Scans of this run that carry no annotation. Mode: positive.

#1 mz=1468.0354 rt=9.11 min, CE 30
184.0731	999
185.0771	56
283.1094	48
321.2099	50
674.2857	53
768.5587	55
884.4611	54
1462.3906	61

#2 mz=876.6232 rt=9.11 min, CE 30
138.4051	138
162.2574	122
184.0728	999
259.5467	125

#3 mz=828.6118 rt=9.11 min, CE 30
121.1015	32
146.9817	743
147.1172	24
163.1475	36
184.0732	608
185.0761	43
186.0799	22
539.9729	23
623.5062	142
624.5068	24
645.4846	999
646.4895	150
769.4758	248
770.4891	45

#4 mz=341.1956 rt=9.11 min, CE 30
63.8955	975
77.3296	926
161.1905	983
217.5643	999

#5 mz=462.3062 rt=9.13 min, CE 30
51.9499	918
111.0290	877
126.1570	976
139.1512	999

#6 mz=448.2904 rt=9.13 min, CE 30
88.1120	999
97.0646	508
127.1015	458
181.1193	410
190.8399	407

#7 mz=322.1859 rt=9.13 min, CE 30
52.4716	916
88.3126	833
93.7329	871
98.4862	831
157.6416	965
306.6306	999

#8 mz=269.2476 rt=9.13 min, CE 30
52.2233	824
52.3599	818
63.0628	857
109.1017	999

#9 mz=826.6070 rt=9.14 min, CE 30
88.0867	21
121.9564	21
146.9815	256
184.0524	38
184.0732	999
185.0770	109
274.1983	28
623.5026	76
645.4855	265
769.4634	48

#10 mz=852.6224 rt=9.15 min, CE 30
184.0732	999
204.9931	74
375.0170	78
419.9903	70
669.4849	99

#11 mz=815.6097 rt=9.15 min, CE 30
86.0965	174
107.0231	41
146.9813	260
184.0732	999
185.0769	178
216.1237	46
394.2767	44
485.2826	54
611.4952	62
632.4730	217
633.4867	250
756.4614	68
757.4822	70

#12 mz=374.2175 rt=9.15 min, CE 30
62.9749	633
72.1029	722
73.0023	751
88.1122	999
123.0800	757
307.3115	655

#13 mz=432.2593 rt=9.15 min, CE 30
88.1120	999
96.0930	313
100.8707	338
206.8480	332
221.9482	390
359.6893	332

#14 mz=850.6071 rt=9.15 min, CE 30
99.1026	122
184.0723	999
467.8546	124
623.5022	817

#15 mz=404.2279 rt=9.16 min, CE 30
76.8875	697
88.1116	930
125.9285	789
317.1767	999
380.2664	726
395.1826	807

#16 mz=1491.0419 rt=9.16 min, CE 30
177.1877	92
184.0731	999
1076.9576	100
1163.4619	110
1336.9025	91

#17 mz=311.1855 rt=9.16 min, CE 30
57.4334	999
70.9192	866
123.0802	842
188.5298	959

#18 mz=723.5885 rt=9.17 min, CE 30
123.1169	130
179.9729	83
184.1702	312
302.1962	165
303.2008	150
340.3200	999
341.3245	785
367.3448	107
558.4184	95
583.4704	242
624.5028	229
723.5883	125

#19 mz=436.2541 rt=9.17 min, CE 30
149.0233	999
152.1916	289
167.0349	410
199.9685	360

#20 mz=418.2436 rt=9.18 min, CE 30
64.8027	634
88.1122	999
92.1053	607
191.9597	637
220.4554	620

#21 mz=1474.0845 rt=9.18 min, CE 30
184.0732	999
718.5406	67
756.5506	60

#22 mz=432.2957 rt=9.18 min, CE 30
88.1121	999
212.9671	560
267.1489	467
283.7298	526
296.7049	536
343.4243	536
368.7495	597

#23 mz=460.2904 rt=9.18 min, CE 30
62.0196	632
151.9802	597
159.0656	999
192.1946	601
260.2655	649

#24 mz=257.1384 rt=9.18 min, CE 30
54.5315	999

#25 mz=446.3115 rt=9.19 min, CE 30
65.0371	445
88.1120	999
124.0688	461
247.2835	461
259.0918	532

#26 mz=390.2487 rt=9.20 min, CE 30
55.3296	115
55.7485	120
85.2954	121
88.1117	139
123.6586	118
149.0231	999

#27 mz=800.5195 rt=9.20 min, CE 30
184.0736	986
192.0401	622
244.7700	308
270.1644	366
375.4500	332
474.2904	356
654.8590	414
693.1171	395
800.5203	999

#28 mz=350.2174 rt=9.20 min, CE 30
85.0891	919
85.9943	999
144.9844	983
214.8863	850

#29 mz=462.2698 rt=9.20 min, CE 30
74.9683	866
88.1114	999
99.0435	974
242.1522	833

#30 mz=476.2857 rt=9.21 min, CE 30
54.2330	793
101.8791	784
463.2066	999

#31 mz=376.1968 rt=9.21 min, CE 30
56.9090	882
56.9804	908
88.1126	999
262.8232	906

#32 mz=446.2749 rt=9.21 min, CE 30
88.1121	999
102.1282	423
145.9217	403
165.9662	437
211.7776	432
276.1664	383

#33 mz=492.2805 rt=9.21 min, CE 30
156.8274	886
157.8603	955
189.1553	934
352.2301	999

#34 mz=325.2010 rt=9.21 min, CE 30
91.1150	772
93.9089	757
140.1520	999
167.1270	840

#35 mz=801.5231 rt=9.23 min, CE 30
107.1217	203
146.9826	575
184.0734	622
536.8965	212
619.4703	999
743.4653	273
801.5284	342

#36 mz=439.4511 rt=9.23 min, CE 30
73.9036	895
95.2792	999

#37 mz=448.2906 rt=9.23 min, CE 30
69.2105	377
69.3302	368
88.1121	999
98.7817	429
192.8819	389

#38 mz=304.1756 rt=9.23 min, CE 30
50.1588	770
68.6474	921
72.6402	793
72.6492	761
84.4099	999
87.6841	799
109.6974	738
116.9021	763
275.3623	837

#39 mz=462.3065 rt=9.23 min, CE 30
88.1123	999
106.1296	899
268.9675	854
379.2094	864

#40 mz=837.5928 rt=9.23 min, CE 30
95.0852	113
170.0581	385
184.0730	605
196.2036	118
284.7593	107
325.2747	266
326.2772	160
609.4880	208
610.4911	999

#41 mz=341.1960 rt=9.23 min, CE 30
70.1174	989
146.1247	924
176.2230	999
177.3322	866

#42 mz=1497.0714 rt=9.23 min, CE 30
162.0223	21
184.0732	999
185.0776	41
718.5446	44
780.5497	41
1066.6670	25
1091.5714	21

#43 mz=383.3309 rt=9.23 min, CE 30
70.0529	244
89.4278	240
100.3919	279
383.3316	999

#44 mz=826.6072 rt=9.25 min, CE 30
103.0205	29
184.0733	999
250.7675	32
327.2222	30
373.0101	30
378.3688	30
413.4348	33
701.1940	34
768.5593	39

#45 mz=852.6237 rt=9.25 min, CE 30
184.0733	999
405.1831	64
622.6558	67
632.4686	65

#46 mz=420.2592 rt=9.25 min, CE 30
54.6168	831
83.0434	805
263.6365	921
355.4700	999
362.9878	938

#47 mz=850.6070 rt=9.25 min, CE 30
170.0574	306
184.0732	999
623.5053	982
626.1768	291
680.6295	292
730.5750	310

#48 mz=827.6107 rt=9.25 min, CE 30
99.9167	40
146.9816	667
184.0732	741
185.0767	81
215.8539	45
290.2396	40
295.8625	45
337.2756	50
623.5018	62
645.4849	999
769.4711	272

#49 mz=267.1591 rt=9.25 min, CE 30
337.3073	930
365.2889	982
775.7776	970
949.3066	934
1187.2567	999

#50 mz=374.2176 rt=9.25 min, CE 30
88.1117	999
169.0849	844
176.8174	582
318.8049	674
333.8468	912

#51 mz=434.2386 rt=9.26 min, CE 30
67.8948	621
88.1122	999
122.8540	522
138.0287	600

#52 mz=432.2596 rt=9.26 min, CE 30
63.9796	479
88.1121	999
209.9197	631
241.2593	590
345.1267	484

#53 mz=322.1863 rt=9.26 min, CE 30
50.4160	999
104.9129	838
118.0376	857

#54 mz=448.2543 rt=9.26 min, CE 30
58.8810	426
66.7460	395
72.7511	389
74.6251	409
88.1116	999
118.8405	464
215.3592	405
285.2591	412

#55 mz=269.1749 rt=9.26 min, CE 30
51.2418	792
55.8600	835
69.0401	828
74.3974	929
109.9116	816
250.5381	999

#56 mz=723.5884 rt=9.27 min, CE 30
184.1704	348
198.2018	219
241.1550	218
340.3221	999
723.5889	680

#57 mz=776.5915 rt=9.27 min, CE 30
184.0734	999
276.7000	113
313.3818	93
626.1556	104

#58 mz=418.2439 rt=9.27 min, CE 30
55.7871	999
107.0588	999
113.5370	942
204.1368	959

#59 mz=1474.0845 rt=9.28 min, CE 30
156.8127	66
166.4740	76
184.0730	999
822.6977	69

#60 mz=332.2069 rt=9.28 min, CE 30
79.9673	863
88.1119	999
187.0033	784
207.8527	906

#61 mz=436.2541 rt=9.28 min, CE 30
149.0234	999
183.0063	266
197.1406	251
418.0539	262
428.0627	242

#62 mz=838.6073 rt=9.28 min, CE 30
95.2988	108
152.8017	108
184.0732	999
561.7735	101

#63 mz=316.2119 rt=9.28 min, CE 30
86.1071	629
111.0439	857
212.8427	692
316.2084	999

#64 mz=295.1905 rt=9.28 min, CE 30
109.1010	999
217.0156	927
252.7134	948

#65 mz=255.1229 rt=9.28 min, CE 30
52.1363	999
53.5446	794
154.2841	789

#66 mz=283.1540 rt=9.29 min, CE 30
57.5226	974
58.4228	945
123.9084	909
140.9253	999

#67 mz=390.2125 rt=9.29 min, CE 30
149.0232	999
167.0317	168
268.3801	123

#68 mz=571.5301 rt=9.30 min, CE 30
71.0853	697
81.0698	408
83.0855	687
85.1013	725
97.1010	999
106.8495	397
111.1168	660
125.1326	441
133.0866	531
315.2801	471
522.6050	450

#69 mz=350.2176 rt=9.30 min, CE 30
53.9794	805
55.0938	869
62.8061	999
83.0033	831

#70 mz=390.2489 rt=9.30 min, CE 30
52.0688	126
87.1076	131
149.0229	999
282.0026	137

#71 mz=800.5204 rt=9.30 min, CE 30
118.8374	462
125.8385	448
162.0144	382
181.2189	420
184.0729	999
207.7880	422
511.9289	465

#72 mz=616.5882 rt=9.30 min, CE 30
70.9578	829
172.1073	866
177.0822	999
275.0668	885
390.6830	927

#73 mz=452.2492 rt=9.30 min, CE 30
99.2832	999
153.9127	861
387.9703	972

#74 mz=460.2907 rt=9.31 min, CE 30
51.0739	466
90.1181	554
159.0650	999
267.8619	486
338.8709	438
374.9769	511
393.6870	472

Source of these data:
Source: Caenorhabditis elegans
Acquired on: Thermo Orbitrap ID-X Tribrid
Time: day 1 adult
Medium: NGM plates with OP50, 51 mM NaCl
Material: whole worms (day 1 adults)
Method: positive mode lipidomics, C18
Genotype: wild type
Sample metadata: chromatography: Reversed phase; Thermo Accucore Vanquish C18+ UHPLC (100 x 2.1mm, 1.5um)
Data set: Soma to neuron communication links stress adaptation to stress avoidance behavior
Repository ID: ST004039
